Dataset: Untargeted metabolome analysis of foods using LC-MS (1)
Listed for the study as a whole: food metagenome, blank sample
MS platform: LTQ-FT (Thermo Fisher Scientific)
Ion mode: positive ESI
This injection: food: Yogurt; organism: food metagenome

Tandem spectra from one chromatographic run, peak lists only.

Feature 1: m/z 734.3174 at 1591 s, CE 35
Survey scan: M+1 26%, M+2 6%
faint, below 10%: m/z 245.122	260.184	326.191	328.049	346.123	411.957	428.166	429.080	437.043	439.236	441.233	459.317	469.165	504.260	525.295	534.304	541.666	542.390	543.358	553.523	606.586	634.736	680.166	698.465	699.461	717.175
moderate, 10-50%: m/z 358.209	457.196	475.231	552.273	560.296	716.356
intense, above 50% of base peak: m/z 570.211	588.300

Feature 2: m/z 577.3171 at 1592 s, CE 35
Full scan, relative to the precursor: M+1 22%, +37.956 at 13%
faint, below 10%: m/z 272.166	290.109	343.053	344.166	359.229	361.179	371.183	372.215	377.214	378.133	389.122	397.380	406.136	407.228	414.229	415.356	416.350	425.225	432.265	433.290	523.399	524.357	542.342	560.348
moderate, 10-50%: m/z 424.213	442.190	443.181	461.219	541.306	559.372
intense, above 50% of base peak: m/z 460.247

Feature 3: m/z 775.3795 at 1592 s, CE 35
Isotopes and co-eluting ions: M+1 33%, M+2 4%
faint, below 10%: m/z 274.127	327.219	338.973	345.180	346.117	355.131	394.238	413.277	428.168	441.278	446.299	452.172	470.152	490.200	496.349	513.228	514.324	515.333	524.348	531.271	532.373	562.448	656.676	739.428	758.575
moderate, 10-50%: m/z 523.308	542.289	560.290	561.272	757.465
intense, above 50% of base peak: m/z 541.280	559.292

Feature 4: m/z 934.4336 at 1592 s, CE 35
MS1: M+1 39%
faint, below 10%: m/z 411.102	416.481	500.817	505.287	530.206	582.291	601.573	608.106	619.295	635.155	642.839	685.880	706.512	707.689	723.753	724.595	733.011	733.621	742.623	759.323	760.398	847.624	898.448	901.880	916.499
moderate, 10-50%: m/z 581.333	599.478	652.454	653.482	670.293	688.216	752.176
intense, above 50% of base peak: m/z 746.476	751.397	769.401	787.411

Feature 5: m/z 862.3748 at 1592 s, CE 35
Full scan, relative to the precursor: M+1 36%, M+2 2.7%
faint, below 10%: m/z 346.273	358.241	411.114	458.313	470.321	472.367	475.266	550.301	558.080	568.091	626.175	653.197	654.389	680.663	682.421	683.900	826.479	828.169
moderate, 10-50%: m/z 457.242	487.380	587.126	588.095	603.129	604.412	671.836	681.445	698.704	700.331	717.333	827.109	846.331
intense, above 50% of base peak: m/z 586.104	699.410	716.323	844.462	845.491

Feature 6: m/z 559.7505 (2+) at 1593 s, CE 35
faint, below 10%: m/z 260.161	385.189	389.208	469.252	486.083	487.389	499.502	505.099	541.763	542.392	551.038	598.156	616.414	633.390	634.463	678.155	712.523	730.457	731.316	734.412	735.423	748.441	841.476	842.454	843.307	860.430	937.746	956.376
moderate, 10-50%: m/z 486.703	504.201	615.359	859.383	954.397	955.478	973.498
intense, above 50% of base peak: m/z 972.458

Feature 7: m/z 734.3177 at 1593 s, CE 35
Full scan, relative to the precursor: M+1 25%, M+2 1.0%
faint, below 10%: m/z 245.990	260.021	344.119	345.848	346.934	358.262	412.056	413.012	505.108	516.810	525.476	526.287	536.541	545.328	552.729	553.375	560.329	603.986	628.529	681.499	699.445	700.594	718.687
moderate, 10-50%: m/z 458.222	476.118	561.233	570.468	588.540	717.249
intense, above 50% of base peak: m/z 571.353	589.373

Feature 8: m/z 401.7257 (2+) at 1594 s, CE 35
faint, below 10%: m/z 129.170	146.968	200.170	226.109	227.136	270.754	281.304	282.258	300.336	328.831	337.248	378.398	379.304	384.291	387.398	452.826	492.749	501.536	505.435	536.929	541.471	542.309	543.208	560.559	603.493	604.609	682.149
moderate, 10-50%: m/z 244.132	393.026	656.518
intense, above 50% of base peak: m/z 299.177	504.282	559.381

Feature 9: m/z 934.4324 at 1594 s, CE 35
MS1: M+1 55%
faint, below 10%: m/z 334.310	351.089	352.374	435.241	500.286	517.934	555.211	564.354	582.545	590.278	617.052	634.416	653.443	724.288	725.324	734.262	741.109	759.190	862.325	880.455	881.445	898.561
moderate, 10-50%: m/z 581.771	599.318	652.496	688.440	733.372	746.312	752.226	916.542
intense, above 50% of base peak: m/z 670.378	751.503	769.341	787.495

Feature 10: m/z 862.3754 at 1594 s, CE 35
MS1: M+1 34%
faint, below 10%: m/z 260.085	456.442	474.139	568.350	569.545	583.590	584.232	585.291	588.416	604.390	653.394	654.358	663.208	670.225	689.003	734.589	805.824	846.496
moderate, 10-50%: m/z 358.246	457.232	458.154	570.260	587.253	602.933	681.186	682.183	717.319	827.440	828.773
intense, above 50% of base peak: m/z 586.215	698.383	699.335	700.310	716.302	844.624	845.606

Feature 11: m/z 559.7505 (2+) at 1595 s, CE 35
faint, below 10%: m/z 260.209	385.350	389.311	469.139	477.866	487.270	499.365	505.299	541.680	542.382	551.044	597.391	598.313	616.386	730.384	731.443	732.519	734.307	735.512	739.630	748.469	841.478	842.317	843.104	860.408	936.840	937.469	956.536
moderate, 10-50%: m/z 486.531	504.285	615.318	859.337	954.526	955.534	973.434
intense, above 50% of base peak: m/z 972.458

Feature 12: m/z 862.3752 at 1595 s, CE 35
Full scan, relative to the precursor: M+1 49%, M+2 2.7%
faint, below 10%: m/z 262.200	324.052	356.407	357.675	358.343	359.203	370.952	423.108	456.394	457.106	469.347	474.512	486.070	540.143	558.214	568.147	569.753	583.325	627.354	653.172	680.281	688.579	745.925	809.553	826.560	827.520
moderate, 10-50%: m/z 585.534	603.226	633.281	681.275	698.440	845.540
intense, above 50% of base peak: m/z 586.345	699.275	716.297	844.503

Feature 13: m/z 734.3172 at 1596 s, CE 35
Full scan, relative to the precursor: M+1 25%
faint, below 10%: m/z 244.931	328.345	346.249	347.245	358.222	359.131	372.044	430.270	440.185	458.284	458.989	475.177	504.320	505.392	507.290	523.843	534.408	544.659	553.518	557.474	560.407	606.540	664.278	699.295	716.826	718.363
moderate, 10-50%: m/z 442.066	476.294	543.453	552.873	561.352	570.246	571.291	588.255	717.647
intense, above 50% of base peak: m/z 589.341

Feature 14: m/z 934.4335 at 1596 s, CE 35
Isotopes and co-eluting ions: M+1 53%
faint, below 10%: m/z 429.442	447.091	454.338	470.539	488.435	490.134	500.469	548.270	563.200	581.524	589.532	617.383	668.213	686.722	723.568	724.427	725.680	741.443	742.384	759.391	816.518	862.371	868.523	898.358	916.818
moderate, 10-50%: m/z 599.373	652.431	653.400	688.554	752.473	916.153
intense, above 50% of base peak: m/z 670.228	746.403	751.412	769.405	787.410

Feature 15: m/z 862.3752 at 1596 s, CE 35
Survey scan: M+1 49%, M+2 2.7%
faint, below 10%: m/z 260.262	358.164	359.256	439.358	468.211	469.282	476.154	487.365	550.117	551.972	558.421	568.222	571.590	602.429	604.474	680.798	693.537	726.570	840.362	844.060
moderate, 10-50%: m/z 457.205	587.115	603.388	681.545	682.378	700.381	717.359	827.403	828.437	846.448
intense, above 50% of base peak: m/z 586.094	698.517	699.333	716.255	844.677	845.577

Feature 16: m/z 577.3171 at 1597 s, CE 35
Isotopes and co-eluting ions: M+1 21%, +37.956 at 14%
faint, below 10%: m/z 272.184	290.072	341.318	343.149	353.222	359.291	361.202	371.206	377.230	389.104	397.194	406.175	407.105	414.249	415.154	416.316	425.295	432.275	478.261	505.047	523.177
moderate, 10-50%: m/z 424.163	541.335	559.283
intense, above 50% of base peak: m/z 442.157	460.282

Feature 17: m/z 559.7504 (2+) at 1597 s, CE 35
faint, below 10%: m/z 260.083	371.424	385.170	389.288	469.071	499.478	505.179	533.209	541.675	542.445	550.765	551.398	580.323	597.346	598.240	616.329	633.398	695.630	730.390	731.335	734.352	735.211	748.625	841.515	842.387	860.371	956.462
moderate, 10-50%: m/z 486.720	504.259	615.291	859.385	954.485	955.426	973.492
intense, above 50% of base peak: m/z 972.426

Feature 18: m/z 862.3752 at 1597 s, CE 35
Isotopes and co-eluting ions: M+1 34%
faint, below 10%: m/z 298.353	325.858	340.183	342.413	356.163	374.056	456.397	469.349	474.220	527.375	550.468	558.156	585.673	587.635	603.630	633.417	653.413	681.576	688.489	697.049	733.244	760.175	783.376	791.459	810.244	827.248	828.135
moderate, 10-50%: m/z 568.209	586.280	663.479	844.363	845.020
intense, above 50% of base peak: m/z 698.394	699.291	716.282

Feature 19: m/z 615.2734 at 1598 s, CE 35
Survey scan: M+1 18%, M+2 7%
faint, below 10%: m/z 354.363	389.398	394.155	399.235	415.251	427.086	470.087	472.378	487.698	499.262	517.291	527.569	535.490	536.741	572.408	579.636	580.486	585.399	586.885	592.874	598.473
moderate, 10-50%: m/z 498.433	571.417
intense, above 50% of base peak: m/z 516.336	597.326

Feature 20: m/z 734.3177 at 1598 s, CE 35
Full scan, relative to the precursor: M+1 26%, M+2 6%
faint, below 10%: m/z 245.187	260.291	261.263	328.142	329.285	346.198	358.256	359.217	439.269	441.253	442.193	455.244	458.248	504.427	505.275	525.997	535.433	536.324	542.373	543.389	560.217	561.380	699.389	700.281	716.351	718.354
moderate, 10-50%: m/z 457.045	475.174	476.238	552.324	553.371	570.205	717.339
intense, above 50% of base peak: m/z 571.327	588.245	589.318

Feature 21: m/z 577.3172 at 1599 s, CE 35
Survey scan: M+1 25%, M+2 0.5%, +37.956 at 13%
faint, below 10%: m/z 201.106	272.213	341.237	343.135	359.371	361.131	371.058	377.292	389.176	397.165	406.115	407.207	414.360	416.324	432.284	478.158	523.310	558.753
moderate, 10-50%: m/z 424.190	442.257	541.288	559.406
intense, above 50% of base peak: m/z 460.216

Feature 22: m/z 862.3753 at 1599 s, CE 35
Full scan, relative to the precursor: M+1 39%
faint, below 10%: m/z 245.138	358.367	374.006	413.381	454.269	456.462	457.313	469.291	475.207	486.433	487.426	505.208	524.706	550.484	558.059	568.187	570.334	588.106	608.948	653.199	669.926	680.391	688.278	792.396	826.564	827.681	840.492
moderate, 10-50%: m/z 585.528	586.326	603.351	681.392	699.379	845.429
intense, above 50% of base peak: m/z 698.453	716.347	844.452

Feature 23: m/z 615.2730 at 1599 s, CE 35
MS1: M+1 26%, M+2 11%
faint, below 10%: m/z 356.330	396.045	399.261	415.371	427.390	452.707	454.469	470.411	471.746	472.461	527.308	536.327	553.566	565.503	572.263	585.192	587.753	593.336	598.479	600.443	606.252
moderate, 10-50%: m/z 498.269	517.418	571.482
intense, above 50% of base peak: m/z 516.368	597.336

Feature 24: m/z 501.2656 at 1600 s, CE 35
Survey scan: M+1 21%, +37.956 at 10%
faint, below 10%: m/z 253.153	271.342	286.269	286.991	298.339	411.713	414.484	483.227	484.165	492.068
moderate, 10-50%: m/z 187.116	216.096	297.243
intense, above 50% of base peak: m/z 315.131

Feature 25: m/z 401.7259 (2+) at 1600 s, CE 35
faint, below 10%: m/z 146.836	173.127	281.138	297.540	328.515	337.017	357.388	359.229	378.905	389.531	392.223	392.906	393.635	395.763	476.349	501.702	505.386	507.515	560.466	603.553	614.494	625.696	674.099
moderate, 10-50%: m/z 244.205	656.479
intense, above 50% of base peak: m/z 299.287	504.312	559.415

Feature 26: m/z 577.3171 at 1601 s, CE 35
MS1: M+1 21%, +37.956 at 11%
faint, below 10%: m/z 272.098	295.998	341.182	343.008	361.122	371.263	377.248	389.159	406.099	407.247	414.387	415.130	432.308	478.451	523.334	531.264
moderate, 10-50%: m/z 424.269	442.196	541.370	559.283
intense, above 50% of base peak: m/z 460.188

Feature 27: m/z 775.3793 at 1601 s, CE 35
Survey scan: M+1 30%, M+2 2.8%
faint, below 10%: m/z 345.120	355.193	412.425	428.312	446.294	452.088	470.164	472.194	490.170	496.275	505.363	513.288	514.356	531.387	656.294	739.451	757.500
moderate, 10-50%: m/z 523.300	561.407
intense, above 50% of base peak: m/z 541.292	559.235

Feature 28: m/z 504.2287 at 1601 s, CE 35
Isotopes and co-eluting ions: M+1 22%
faint, below 10%: m/z 217.071	242.232	243.156	313.241	329.689	330.325	340.041	389.292	425.718	432.076	437.678	443.797	450.097	455.451	468.162	469.265	487.273	494.838
moderate, 10-50%: m/z 146.921	245.047	486.192	491.832
intense, above 50% of base peak: m/z 260.223	358.110

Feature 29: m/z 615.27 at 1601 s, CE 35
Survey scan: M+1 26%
faint, below 10%: m/z 399.319	427.244	428.067	444.249	470.353	472.208	484.983	498.315	517.191	524.750	527.390	536.263	543.455	550.372	553.187	572.469	577.656	580.336	584.899	585.531	586.289	598.402	603.283	606.890
moderate, 10-50%: m/z 571.355
intense, above 50% of base peak: m/z 516.303	597.426

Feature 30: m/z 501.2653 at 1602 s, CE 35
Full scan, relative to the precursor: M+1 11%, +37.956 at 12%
faint, below 10%: m/z 287.180	412.187	479.461	483.192
moderate, 10-50%: m/z 187.149	216.002	297.178
intense, above 50% of base peak: m/z 315.100

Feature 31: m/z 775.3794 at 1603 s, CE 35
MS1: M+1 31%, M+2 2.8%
faint, below 10%: m/z 326.773	345.062	373.069	383.178	394.272	397.352	412.050	428.248	446.389	452.220	470.151	488.137	490.262	495.598	496.365	497.531	505.329	513.445	514.484	515.356	524.394	531.366	542.983	656.470	711.651	739.276	757.318
moderate, 10-50%: m/z 523.329	561.425
intense, above 50% of base peak: m/z 541.298	559.290

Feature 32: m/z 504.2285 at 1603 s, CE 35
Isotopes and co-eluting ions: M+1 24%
faint, below 10%: m/z 217.108	243.264	244.173	248.311	313.136	329.910	340.079	370.862	389.284	399.328	422.185	425.973	437.949	440.230	444.171	468.107	469.390	479.466	482.818	485.557	487.310	492.982	497.270
moderate, 10-50%: m/z 147.060	245.012	486.286	491.839
intense, above 50% of base peak: m/z 260.128	358.051

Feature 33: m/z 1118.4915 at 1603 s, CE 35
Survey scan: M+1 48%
faint, below 10%: m/z 447.249	451.752	474.060	487.451	580.275	585.280	588.268	614.235	615.321	633.281	696.622	730.200	822.634	823.308	919.283	920.558	933.136	936.578
moderate, 10-50%: m/z 469.376	598.202	603.424	713.425	716.341	824.192	841.722	842.482	859.064	859.711	910.730	937.639	954.428	955.311	972.394	1083.772	1101.528
intense, above 50% of base peak: m/z 1100.590

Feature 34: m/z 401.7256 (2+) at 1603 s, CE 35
faint, below 10%: m/z 147.106	173.084	199.785	200.540	226.761	282.363	328.545	342.038	357.898	370.881	378.378	379.152	383.872	389.478	392.524	394.124	395.339	428.685	437.383	486.592	501.495	502.371	505.407	529.884	560.468	603.403	682.443	741.785
moderate, 10-50%: m/z 244.169	281.388	393.234	656.455
intense, above 50% of base peak: m/z 299.183	504.329	559.402

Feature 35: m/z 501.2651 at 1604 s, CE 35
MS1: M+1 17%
faint, below 10%: m/z 199.108	271.152	279.225	286.163	287.000	478.832	480.230	483.221	489.687	493.107
moderate, 10-50%: m/z 187.056	216.068	297.263
intense, above 50% of base peak: m/z 315.099

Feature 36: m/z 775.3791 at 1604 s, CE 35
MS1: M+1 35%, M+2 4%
faint, below 10%: m/z 216.986	274.002	345.272	346.241	355.298	357.230	373.056	412.047	428.217	430.370	442.401	446.229	452.238	472.395	478.211	488.389	490.271	495.240	496.313	505.303	513.412	514.312	531.388	559.870	656.419	739.345
moderate, 10-50%: m/z 523.274	561.294	757.337
intense, above 50% of base peak: m/z 541.303	559.268

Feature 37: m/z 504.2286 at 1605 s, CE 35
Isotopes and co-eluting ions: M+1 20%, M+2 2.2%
faint, below 10%: m/z 217.073	225.215	225.977	243.129	310.163	312.120	313.131	315.731	329.983	340.127	395.699	423.879	426.002	432.057	438.339	443.716	458.186	468.460	469.473	483.149	487.293	489.437	497.391
moderate, 10-50%: m/z 147.070	244.998	486.194	491.661	492.458
intense, above 50% of base peak: m/z 260.111	358.097

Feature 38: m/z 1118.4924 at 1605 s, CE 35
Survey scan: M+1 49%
faint, below 10%: m/z 328.198	351.157	368.430	406.191	451.232	451.891	469.324	542.198	603.344	692.298	699.388	712.392	716.570	814.521	823.433	843.409	862.473	876.543	927.651	1049.436	1101.561
moderate, 10-50%: m/z 580.257	597.868	598.470	713.268	734.399	824.253	825.360	841.730	842.405	859.359	937.442	954.425	955.367	972.494
intense, above 50% of base peak: m/z 1100.554

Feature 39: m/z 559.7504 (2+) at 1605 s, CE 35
faint, below 10%: m/z 260.258	385.268	389.341	478.458	493.649	505.230	543.051	551.493	598.246	616.210	640.393	641.066	731.333	732.495	734.406	735.438	841.475	842.412	861.449	956.485
moderate, 10-50%: m/z 486.547	487.304	499.583	504.200	542.177	550.802	615.331	730.328	748.687	859.392	860.402	954.471	955.536	974.574
intense, above 50% of base peak: m/z 972.460	973.431

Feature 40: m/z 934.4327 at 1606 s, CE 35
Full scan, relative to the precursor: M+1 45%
faint, below 10%: m/z 309.237	334.205	384.999	447.292	535.910	549.494	555.333	617.049	688.798	728.391	734.584	742.662	752.964	830.356	873.359	877.767
moderate, 10-50%: m/z 582.349	590.564	599.867	652.129	653.324	654.170	670.280	671.283	707.835	724.310	725.451	746.367	747.458	751.335	787.468	881.395
intense, above 50% of base peak: m/z 752.351	769.477	770.424	788.443
